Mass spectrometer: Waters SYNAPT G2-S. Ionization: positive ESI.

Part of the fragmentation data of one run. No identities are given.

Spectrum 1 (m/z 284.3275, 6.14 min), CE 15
{"productMz": [284.3280, 166.0853, 251.1746, 167.0832, 151.0619, 128.0569, 139.1243, 189.0584, 276.2184, 211.1865, 232.1144, 266.1220, 167.0402, 245.1281, 208.0936, 266.9927, 79.0535, 156.0915, 184.1082, 269.1075, 107.0836, 255.1454], "height": [100, 20, 16, 14, 14, 13, 12, 12, 12, 11, 10, 10, 8, 8, 8, 8, 8, 7, 7, 7, 6, 6]}

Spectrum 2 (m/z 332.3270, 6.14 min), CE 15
{"productMz": [332.3267, 240.2655, 91.0535, 241.2687], "height": [100, 41, 14, 7]}

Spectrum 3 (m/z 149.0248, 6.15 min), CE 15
{"productMz": [78.9852, 113.0006, 149.0269], "height": [100, 76, 70]}

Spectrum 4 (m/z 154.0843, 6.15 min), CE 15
{"productMz": [154.0858, 126.0532, 98.0583], "height": [100, 83, 81]}

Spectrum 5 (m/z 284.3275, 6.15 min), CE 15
{"productMz": [284.3273, 116.9310, 186.9730, 171.1145, 204.9804, 213.0794, 266.9927, 123.0910, 199.1211, 243.1688, 141.0550, 252.1207, 253.0485, 97.0512, 148.0768, 214.1425, 197.0235, 118.1298, 79.0525, 176.1091, 212.1049, 135.1123], "height": [100, 20, 14, 10, 10, 9, 9, 8, 8, 7, 6, 6, 6, 6, 6, 5, 5, 5, 4, 4, 4, 4]}

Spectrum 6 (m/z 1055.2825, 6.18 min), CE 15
{"productMz": [355.0645, 281.0463, 1055.2787, 341.0117, 221.0829, 503.1033, 356.0624, 283.0477, 222.0818, 429.0781, 415.0326, 356.0727, 561.7502, 73.0460, 207.0285, 266.9900, 266.9960, 342.0132, 504.0986, 147.0641, 616.6390, 357.0642], "height": [100, 68, 56, 56, 29, 19, 18, 17, 16, 14, 14, 12, 11, 11, 10, 10, 10, 10, 10, 9, 9, 8]}

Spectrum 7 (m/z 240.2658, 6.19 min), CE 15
{"productMz": [240.2652, 65.9864, 211.1812, 135.0778, 224.1061, 108.0781, 222.0934, 106.0641, 211.1304, 224.1996, 208.0737, 185.1121, 206.0985, 124.1107, 107.0817, 171.0616, 180.0505, 93.0707, 150.8288, 206.0738, 226.0805, 95.0825], "height": [100, 31, 25, 24, 22, 21, 21, 20, 20, 20, 16, 16, 15, 15, 14, 11, 11, 10, 10, 10, 10, 10]}

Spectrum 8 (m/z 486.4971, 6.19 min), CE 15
{"productMz": [486.4983, 394.4382, 212.2378, 394.4269, 395.4425, 240.2715, 333.1383, 302.1932, 352.3919, 215.1059, 212.2310, 238.0721, 227.1040, 277.1133, 334.1254, 115.0876, 316.0859, 240.2601, 306.1517, 333.2029, 91.0524, 241.2768], "height": [100, 32, 13, 12, 8, 8, 8, 6, 6, 6, 5, 5, 4, 4, 4, 4, 4, 4, 4, 4, 4, 4]}

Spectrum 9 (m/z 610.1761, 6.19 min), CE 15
{"productMz": [355.0662, 266.9943, 281.0464, 221.0822, 513.3664, 356.0704, 357.0583, 73.0468, 610.1727, 514.3787, 223.0778, 610.1839, 282.0486, 147.0645, 513.5195, 157.0979, 250.9654, 207.0291, 352.3785, 175.0789, 490.3044, 312.2894], "height": [100, 41, 38, 25, 20, 17, 17, 15, 14, 13, 13, 13, 13, 12, 12, 12, 12, 10, 10, 9, 9, 8]}

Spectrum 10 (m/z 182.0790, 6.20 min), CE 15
{"productMz": [154.0851, 106.0637, 155.0909, 93.0006, 126.0548, 98.0587, 148.0299, 150.0335, 141.0550, 167.1497, 149.0272, 164.0440, 170.0936, 99.0638, 168.0416, 134.0174, 182.0807, 165.8431, 99.9764], "height": [100, 65, 42, 41, 38, 37, 37, 37, 31, 29, 26, 22, 15, 14, 12, 11, 11, 11, 10]}

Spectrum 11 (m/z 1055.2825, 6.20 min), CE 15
{"productMz": [281.0475, 355.0636, 1055.2806, 341.0144, 356.0657, 357.0638, 429.0828, 221.0833, 503.0977, 415.0295, 282.0442, 73.0466, 147.0632, 430.0847, 222.0829, 280.1637, 283.0469, 346.9836, 399.4291, 207.0322, 504.0963, 400.9781], "height": [100, 92, 72, 43, 43, 41, 40, 33, 30, 27, 22, 22, 20, 19, 18, 16, 14, 14, 14, 13, 13, 11]}

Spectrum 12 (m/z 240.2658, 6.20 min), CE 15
{"productMz": [240.2650, 111.0419, 156.0832, 164.0475, 138.0880, 140.0444, 168.0795, 101.0362, 129.0664, 109.0862, 224.1388, 211.1398, 213.0336, 151.0269, 208.0737, 198.1074, 155.0827, 165.0498, 211.0857, 91.0513, 185.0996, 188.0333], "height": [100, 10, 10, 10, 9, 8, 8, 8, 8, 8, 7, 7, 7, 7, 7, 7, 6, 6, 6, 6, 6, 6]}

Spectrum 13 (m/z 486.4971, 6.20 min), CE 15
{"productMz": [486.4969, 394.4357, 395.4398, 212.2351, 324.2796, 351.1469, 241.2651, 396.4401, 187.0755, 217.1225, 91.0554, 240.2673, 278.1304, 470.2086, 422.2336, 336.7390, 366.1682, 225.0901, 261.1039, 330.3106, 446.1488, 244.1276], "height": [100, 50, 17, 11, 10, 8, 7, 6, 6, 6, 6, 6, 5, 5, 5, 5, 4, 4, 4, 4, 4, 3]}

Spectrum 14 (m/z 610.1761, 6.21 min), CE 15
{"productMz": [266.9966, 355.0636, 281.0441, 282.0497, 356.0626, 610.1721, 513.3561, 184.0935, 326.9620, 207.0292, 577.3732, 328.9583, 514.3785, 147.0623, 221.0800, 243.1183, 175.0533, 337.9883, 566.4022, 180.8548, 177.1294, 477.7067], "height": [100, 67, 53, 23, 22, 20, 19, 18, 17, 16, 14, 13, 13, 12, 12, 11, 11, 10, 10, 9, 9, 9]}

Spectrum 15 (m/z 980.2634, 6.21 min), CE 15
{"productMz": [281.0488, 221.0817, 429.0815, 980.2573, 341.0138, 355.0660, 980.2761, 207.0300, 415.0294, 342.0142, 503.0974, 282.0470, 430.0842, 356.0681, 250.9582, 147.0646, 208.0313, 497.0324, 504.0969, 431.0866, 222.0848, 273.2716], "height": [100, 67, 62, 48, 45, 44, 37, 29, 27, 25, 24, 21, 19, 17, 12, 12, 11, 10, 10, 9, 9, 9]}

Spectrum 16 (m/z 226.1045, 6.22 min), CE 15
{"productMz": [210.0912, 199.0846, 181.0841, 210.0551, 78.0002, 156.0122, 127.0531, 148.1064, 211.0891, 208.0771, 121.9984, 213.0758, 93.0687, 209.1249, 117.0679, 189.0761, 136.1078, 110.1040, 135.0792, 167.0695, 172.8363, 195.0673], "height": [100, 16, 15, 15, 14, 11, 10, 10, 10, 9, 9, 9, 9, 9, 9, 8, 8, 8, 7, 7, 7, 7]}

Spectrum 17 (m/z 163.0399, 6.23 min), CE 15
{"productMz": [78.9835, 107.0592, 120.0807, 115.0462], "height": [100, 34, 33, 29]}

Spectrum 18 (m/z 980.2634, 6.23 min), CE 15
{"productMz": [281.0475, 980.2641, 355.0645, 221.0811, 429.0820, 341.0136, 503.0988, 342.0132, 73.0467, 282.0488, 415.0360, 207.0285, 356.0634, 431.0804, 208.0292, 430.0811, 283.0433, 222.0812, 326.9593, 504.1075, 266.9980, 147.0640], "height": [100, 90, 79, 71, 67, 63, 31, 23, 23, 23, 22, 21, 18, 16, 13, 13, 13, 12, 12, 12, 11, 10]}

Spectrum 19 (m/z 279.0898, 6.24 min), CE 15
{"productMz": [201.0442, 279.0896, 202.0481, 173.0487, 190.0675, 136.0848, 173.0390, 171.0312, 189.0859, 239.1146, 161.8667, 167.0808, 106.0290, 132.0783, 161.0930, 264.0570, 178.1199, 171.0796, 189.0611, 183.0363, 250.1671, 79.0554], "height": [100, 68, 29, 14, 8, 8, 6, 6, 6, 6, 5, 5, 5, 5, 4, 4, 4, 4, 4, 4, 4, 4]}

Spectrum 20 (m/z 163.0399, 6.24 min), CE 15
{"productMz": [78.9864, 105.0659, 92.9965, 147.0088, 145.0752, 149.0239, 111.0140], "height": [100, 89, 78, 69, 67, 37, 31]}

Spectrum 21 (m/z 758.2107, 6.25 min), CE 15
{"productMz": [281.0486, 758.2091, 282.0487, 341.0141, 221.0809, 147.0643, 429.0816, 73.0463, 207.0298, 326.9600, 266.9961, 283.0501, 355.0665, 503.1030, 415.0301, 283.0446, 342.0089, 342.0166, 340.9992, 431.0790, 430.0805, 133.0841], "height": [100, 43, 36, 36, 30, 22, 19, 17, 16, 15, 14, 14, 14, 13, 12, 11, 11, 11, 10, 9, 9, 7]}

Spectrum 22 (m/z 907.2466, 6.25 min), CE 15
{"productMz": [341.0151, 429.0820, 281.0471, 430.0834, 907.2420, 355.0629, 357.0619, 343.0129, 356.0679, 355.0695, 221.0821, 266.9951, 207.0302, 283.0449, 342.0140, 415.0322, 147.0643, 222.0810, 73.0456, 431.0836, 342.0204, 282.0435], "height": [100, 92, 80, 72, 70, 51, 46, 42, 41, 41, 39, 32, 26, 21, 20, 19, 19, 18, 18, 17, 16, 16]}

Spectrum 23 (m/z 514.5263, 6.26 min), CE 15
{"productMz": [514.5272, 422.4667, 240.2655, 423.4667, 91.0534, 88.0215, 226.2483, 241.2692, 423.4746, 349.1592, 200.1500, 271.1642, 240.7759, 127.0720, 254.0969, 441.7007, 404.4727, 299.3464, 359.0897, 473.2032, 425.4743, 461.1759], "height": [100, 33, 25, 7, 7, 4, 3, 3, 3, 2, 2, 2, 2, 2, 2, 2, 2, 1, 1, 1, 1, 1]}

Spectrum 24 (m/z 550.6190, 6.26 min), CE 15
{"productMz": [550.6202, 298.3409, 147.0791, 365.1111, 193.0950, 361.1544, 413.9528, 299.3457, 268.1893, 296.3283, 306.1325, 490.5109, 344.1390, 471.9206, 471.0945, 332.0949, 497.0398, 158.0551, 395.2514, 454.2892, 316.1273, 488.2018], "height": [100, 11, 4, 2, 2, 2, 2, 2, 2, 2, 2, 2, 2, 1, 1, 1, 1, 1, 1, 1, 1, 1]}

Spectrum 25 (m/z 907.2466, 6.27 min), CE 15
{"productMz": [429.0825, 341.0134, 355.0661, 907.2499, 281.0468, 221.0832, 266.9921, 430.0805, 207.0300, 356.0638, 400.9746, 282.0465, 343.0104, 221.0753, 342.0179, 208.0291, 431.0814, 357.0621, 222.0835, 147.0651, 295.0984, 431.0725], "height": [100, 96, 94, 90, 60, 51, 41, 36, 36, 31, 27, 21, 20, 18, 17, 14, 14, 14, 14, 13, 12, 11]}

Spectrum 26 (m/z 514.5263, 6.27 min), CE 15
{"productMz": [514.5276, 422.4662, 240.2653, 423.4787, 423.4655, 241.2691, 91.0522, 227.2575, 226.2554, 346.1397, 412.1826, 424.4821, 347.1464, 333.2322, 325.1030, 422.8886, 290.1183, 228.0500, 318.3069, 455.7312, 472.3672, 178.0762], "height": [100, 49, 17, 8, 6, 6, 3, 3, 2, 2, 2, 2, 2, 2, 2, 2, 2, 2, 2, 2, 2, 2]}

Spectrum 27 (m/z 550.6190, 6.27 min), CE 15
{"productMz": [550.6198, 298.3407, 155.0718, 299.3470, 367.0951, 107.0832, 378.2188, 470.1889, 519.4446, 271.0886, 394.1700, 176.1060, 533.2647, 264.2604, 413.3272, 278.1291, 512.2451, 236.0702, 264.0618, 172.0258, 534.1141, 518.3425], "height": [100, 15, 2, 2, 2, 2, 2, 2, 2, 1, 1, 1, 1, 1, 1, 1, 1, 1, 1, 1, 1, 1]}

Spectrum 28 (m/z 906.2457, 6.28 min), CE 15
{"productMz": [341.0130, 355.0655, 429.0805, 906.2412, 221.0817, 281.0481, 342.0131, 207.0316, 356.0621, 430.0846, 266.9983, 356.0715, 357.0625, 282.0482, 431.0810, 147.0632, 267.9937, 266.9932, 415.0258, 73.0478, 283.2608, 343.0119], "height": [100, 97, 74, 74, 72, 53, 48, 44, 40, 34, 32, 28, 25, 21, 21, 17, 16, 14, 14, 13, 13, 13]}

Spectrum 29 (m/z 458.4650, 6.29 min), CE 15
{"productMz": [458.4649, 366.4033, 212.2346, 58.0637, 165.0914, 367.4074, 176.1077, 212.2172, 173.0633, 428.7473, 384.2100, 200.1151, 323.0224, 323.2747, 213.2370, 198.2168, 309.9317, 209.1110, 231.1131, 145.0640, 148.0082, 295.1642], "height": [100, 67, 19, 8, 6, 6, 5, 4, 4, 3, 3, 3, 3, 3, 3, 3, 3, 2, 2, 2, 2, 2]}

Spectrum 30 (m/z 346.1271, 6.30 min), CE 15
{"productMz": [163.0740, 254.2431, 135.0789, 145.0621, 107.0845, 226.1035, 226.2097, 91.0527, 189.0181, 286.0693, 268.0614, 265.0854, 105.0681, 166.0868, 209.0726, 79.0535, 210.0724, 67.0523, 289.0723, 287.0811, 118.0661, 180.1001], "height": [100, 61, 50, 45, 36, 34, 34, 34, 30, 28, 27, 27, 25, 25, 25, 24, 23, 22, 21, 21, 20, 19]}

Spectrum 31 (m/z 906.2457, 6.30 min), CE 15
{"productMz": [355.0659, 429.0823, 341.0120, 281.0475, 906.2457, 356.0645, 430.0802, 221.0819, 342.0162, 73.0461, 207.0296, 266.9962, 431.0766, 343.0118, 357.0639, 400.9725, 400.9819, 149.0426, 507.3204, 605.5450, 283.0450, 415.0258], "height": [100, 85, 78, 54, 53, 46, 43, 41, 30, 27, 25, 20, 18, 16, 14, 12, 8, 8, 8, 8, 8, 8]}

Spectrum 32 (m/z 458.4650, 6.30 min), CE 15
{"productMz": [458.4651, 366.4049, 367.4090, 212.2363, 366.4174, 212.2311, 339.0662, 276.1044, 189.0907, 91.0542, 314.1772, 177.1033, 198.2202, 154.0827, 135.0467, 135.0799, 260.0599, 306.1339, 213.2391, 431.1742, 224.0762, 284.2182], "height": [100, 25, 17, 12, 8, 6, 5, 5, 4, 4, 3, 3, 3, 2, 2, 2, 2, 2, 2, 2, 2, 2]}

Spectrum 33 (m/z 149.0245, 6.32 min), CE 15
{"productMz": [113.0416, 134.9891, 78.9825, 62.0715, 79.9550], "height": [100, 59, 34, 31, 26]}

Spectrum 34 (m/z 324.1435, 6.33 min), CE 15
{"productMz": [186.2207, 134.0789, 94.0623, 101.0609, 154.0854, 236.1978, 284.0947, 169.0767, 308.2315, 95.0486, 161.0971, 266.9930, 119.0345, 248.1042, 147.0964, 161.1125, 148.9885, 160.1104, 118.0772, 206.0579, 147.0248, 114.0884], "height": [100, 89, 82, 77, 71, 71, 70, 61, 59, 58, 55, 55, 53, 53, 50, 50, 49, 48, 47, 47, 46, 45]}

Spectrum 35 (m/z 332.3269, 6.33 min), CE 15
{"productMz": [332.3267, 240.2647, 91.0533, 241.2687], "height": [100, 37, 14, 6]}

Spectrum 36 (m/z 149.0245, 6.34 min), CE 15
{"productMz": [124.0746, 95.0585, 67.0536, 147.0083], "height": [100, 92, 76, 39]}

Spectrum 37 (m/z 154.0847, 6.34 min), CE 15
{"productMz": [116.0580, 154.0844, 137.1318, 113.0591, 97.0628, 109.0990, 109.0765, 116.9994], "height": [100, 98, 73, 59, 50, 45, 43, 40]}

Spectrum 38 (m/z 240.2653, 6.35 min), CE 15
{"productMz": [240.2668, 163.0727, 135.0759, 120.0788, 145.0885, 180.0498, 156.0570, 111.0855, 122.0578, 131.0710, 170.0919, 77.0365, 134.0978, 185.0204, 191.0654, 67.0538, 161.0421, 71.0857, 133.1000, 226.1094, 144.0428, 200.1427], "height": [100, 35, 34, 31, 27, 21, 20, 18, 17, 16, 15, 14, 14, 14, 14, 13, 13, 13, 12, 11, 11, 10]}

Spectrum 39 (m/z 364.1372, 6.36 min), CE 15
{"productMz": [153.0880, 348.0846, 135.0788, 190.1567, 181.0840, 198.1258, 321.1587, 226.1056, 246.1306, 107.0459, 259.0599, 330.1075, 146.0913, 180.0988, 240.1571, 141.0949, 107.0836, 163.0712, 259.0531, 225.2131, 218.0176, 199.0406], "height": [100, 66, 61, 53, 44, 37, 36, 35, 34, 30, 30, 30, 29, 28, 28, 26, 25, 25, 24, 23, 23, 22]}

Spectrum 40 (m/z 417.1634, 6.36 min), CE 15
{"productMz": [189.0889, 161.0950, 217.0855, 252.1165, 190.0933, 237.1124, 280.1113, 400.9728, 177.0894, 108.0524, 207.0961, 374.3058, 149.0937, 145.0629, 145.1019, 102.0909, 176.1070, 128.0602, 326.9667, 208.0931, 387.3718, 148.0815], "height": [100, 71, 41, 36, 27, 25, 24, 24, 24, 23, 23, 21, 20, 20, 20, 19, 18, 17, 17, 16, 16, 16]}

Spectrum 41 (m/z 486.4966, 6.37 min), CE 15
{"productMz": [486.4959, 394.4344, 240.2644, 212.2359, 395.4371, 212.2312, 159.0787, 241.2696, 247.0377, 232.1276, 352.3902, 430.2421, 171.0824, 470.1897, 288.1182, 406.8597, 198.2178, 228.0953, 285.1006, 365.1322, 221.1174, 396.4385], "height": [100, 53, 19, 18, 13, 9, 7, 7, 6, 6, 6, 6, 6, 6, 6, 6, 5, 5, 5, 5, 5, 5]}

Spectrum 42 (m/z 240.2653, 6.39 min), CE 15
{"productMz": [240.2641, 163.0736, 133.0120, 180.1763, 136.0747, 193.0598, 117.0557, 226.0826, 157.0622, 170.0945, 204.0081, 107.0840, 158.0281, 179.1162, 133.0651, 226.7970, 84.0839, 200.1398, 146.0432, 180.0928, 137.0698, 140.9651], "height": [100, 45, 19, 18, 18, 17, 15, 14, 13, 12, 11, 11, 10, 9, 9, 9, 9, 8, 7, 7, 7, 7]}

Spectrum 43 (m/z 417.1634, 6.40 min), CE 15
{"productMz": [189.0883, 240.2321, 173.0588, 215.1252, 207.1795, 161.0963, 133.0979, 147.0785, 179.1057, 107.0506, 336.1211, 268.0972, 190.0859, 140.0832, 179.0866, 105.0678, 220.0862, 312.1078, 251.1316, 353.1290, 237.1161, 160.0995], "height": [100, 100, 97, 97, 95, 94, 94, 87, 87, 83, 82, 81, 79, 76, 72, 70, 70, 70, 69, 68, 67, 59]}
